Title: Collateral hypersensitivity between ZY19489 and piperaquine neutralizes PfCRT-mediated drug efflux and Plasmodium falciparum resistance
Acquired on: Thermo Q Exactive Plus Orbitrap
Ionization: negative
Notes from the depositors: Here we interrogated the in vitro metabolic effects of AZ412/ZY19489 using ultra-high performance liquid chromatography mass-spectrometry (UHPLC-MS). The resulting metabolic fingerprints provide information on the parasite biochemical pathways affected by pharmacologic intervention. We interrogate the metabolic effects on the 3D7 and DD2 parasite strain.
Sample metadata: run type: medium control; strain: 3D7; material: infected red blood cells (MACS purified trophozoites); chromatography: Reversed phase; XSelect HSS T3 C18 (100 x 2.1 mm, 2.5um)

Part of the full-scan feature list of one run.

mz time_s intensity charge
304.156 1156 6.2e4 -
267.161 1156 6.2e4 -
361.209 1157 1.1e5 1
525.392 1157 8.1e4 -
335.183 1157 7.6e4 -
275.187 1157 6.7e4 -
344.245 1157 6.8e5 1
388.227 1157 2.5e5 1
460.030 1157 1.7e5 -
375.251 1157 8.4e4 -
437.982 1157 7.9e4 -
360.214 1157 6.8e4 -
402.007 1158 6.1e5 1
266.177 1158 5.3e5 1
373.264 1158 4.7e5 1
352.191 1158 3.9e5 1
320.201 1158 3.7e5 1
316.250 1158 2.4e5 1
435.985 1158 2.2e5 -
333.196 1158 2.2e5 -
317.217 1158 1.8e5 -
343.225 1158 8.9e4 -
444.054 1158 6.4e4 -
579.403 1158 5.9e4 -
397.308 1158 6.5e5 1
284.187 1158 6.2e5 1
380.245 1158 4.7e5 1
316.169 1158 4.2e5 1
286.203 1158 3.7e5 1
355.225 1158 3.7e5 -
407.256 1158 3.3e5 1
314.235 1158 2.7e5 1
279.209 1158 2.4e5 1
345.240 1158 1.7e5 -
376.235 1158 1.7e5 -
285.219 1158 1.6e5 -
288.219 1158 1.5e5 -
324.196 1158 9.1e4 -
356.201 1158 7.8e4 -
253.145 1158 6.9e4 -
367.233 1158 6.4e4 -
333.177 1159 3.3e5 -
311.976 1159 1.8e5 -
372.240 1159 1.6e5 -
315.186 1159 6.3e4 -
481.366 1159 6.2e4 -
293.177 1160 5.4e5 1
318.229 1160 1.2e5 -
329.153 1160 8.9e4 -
388.246 1160 7.0e4 -
413.340 1160 1.5e5 -
389.240 1160 9.8e4 -
471.381 1160 7.6e4 -
378.191 1160 6.8e4 -
330.230 1161 4.1e5 1
366.230 1161 3.1e5 -
402.212 1161 2.9e5 1
439.355 1161 2.5e5 1
401.216 1161 1.3e5 -
349.191 1161 1.2e5 -
251.177 1161 1.2e5 -
372.221 1161 1.2e5 -
306.185 1161 1.0e5 -
315.193 1161 9.8e4 -
309.172 1161 7.6e4 -
356.228 1161 6.7e4 -
346.199 1161 6.2e4 -
390.230 1161 6.0e4 -
257.196 1161 2.1e5 -
423.324 1161 2.0e5 1
362.218 1161 1.2e5 -
294.185 1161 6.0e4 -
361.221 1161 5.9e4 -
345.196 1162 3.6e5 1
373.313 1162 1.9e5 -
346.224 1162 1.2e5 -
381.241 1162 1.2e5 -
406.191 1162 7.5e4 -
423.264 1162 5.9e4 -
309.219 1163 6.3e5 1
311.235 1163 1.9e5 -
408.280 1163 1.8e5 -
313.251 1163 1.8e5 -
394.295 1163 1.2e5 -
418.316 1163 1.1e5 -
622.518 1163 8.0e4 -
350.211 1163 6.2e4 -
363.243 1163 5.9e4 -
349.227 1163 4.0e5 -
359.292 1163 3.4e5 1
258.208 1163 7.3e4 -
459.270 1164 2.0e5 -
347.212 1164 1.9e5 -
351.224 1164 1.4e5 -
389.222 1164 1.3e5 -
702.520 1164 1.1e5 -
458.274 1164 9.8e4 -
697.541 1164 9.8e4 -
351.230 1164 9.3e4 -
299.271 1164 8.6e4 -
